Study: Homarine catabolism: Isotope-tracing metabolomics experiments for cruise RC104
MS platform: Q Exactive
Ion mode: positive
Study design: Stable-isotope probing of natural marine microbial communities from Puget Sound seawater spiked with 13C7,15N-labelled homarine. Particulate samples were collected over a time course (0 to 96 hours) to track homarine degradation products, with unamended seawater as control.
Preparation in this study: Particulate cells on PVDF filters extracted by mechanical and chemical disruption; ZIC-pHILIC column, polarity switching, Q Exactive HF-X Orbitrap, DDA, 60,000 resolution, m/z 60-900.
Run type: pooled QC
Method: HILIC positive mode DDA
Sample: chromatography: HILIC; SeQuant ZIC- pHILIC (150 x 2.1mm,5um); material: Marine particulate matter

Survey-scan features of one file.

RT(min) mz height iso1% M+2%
2.42 126.0914 1.2e4 - -
2.45 258.1163 1.9e4 - -
2.45 148.0967 1.6e4 - -
2.45 159.1127 1.6e4 - -
2.45 191.1106 1.4e4 - -
2.47 358.2331 9.2e3 - -
2.47 330.2635 7.8e3 - -
2.50 258.1810 2.1e4 - -
2.50 298.0965 2.0e4 - -
2.50 181.0307 1.4e4 - -
2.50 385.1463 1.1e4 - -
2.52 408.2223 4.0e4 18 -
2.52 380.1910 3.9e4 - -
2.52 120.9724 2.5e4 - -
2.52 62.9824 2.4e4 - -
2.52 186.9439 2.1e4 - -
2.52 215.0884 1.1e4 - -
2.52 163.0327 1.1e4 - -
2.52 236.0734 9.8e3 - -
2.52 114.0552 7.7e3 - -
2.55 94.5461 3.6e4 - -
2.55 253.1279 7.6e3 - -
2.57 166.0461 4.4e4 - -
2.57 275.0907 1.4e4 - -
2.57 270.1544 1.0e4 - -
2.57 171.1207 8.2e3 - -
2.57 206.0249 7.6e3 - -
2.57 232.9629 7.6e3 - -
2.57 158.9860 7.6e3 - -
2.59 143.0484 2.3e4 - -
2.59 139.0865 1.8e4 - -
2.59 145.9854 1.1e4 - -
2.62 111.0555 4.4e4 - -
2.62 225.1595 3.6e4 - -
2.62 210.1335 1.9e4 - -
2.62 215.0873 9.7e3 - -
2.62 207.0589 7.6e3 - -
2.62 168.0436 7.5e3 - -
2.64 175.0964 3.1e4 - -
2.64 155.0814 1.1e4 - -
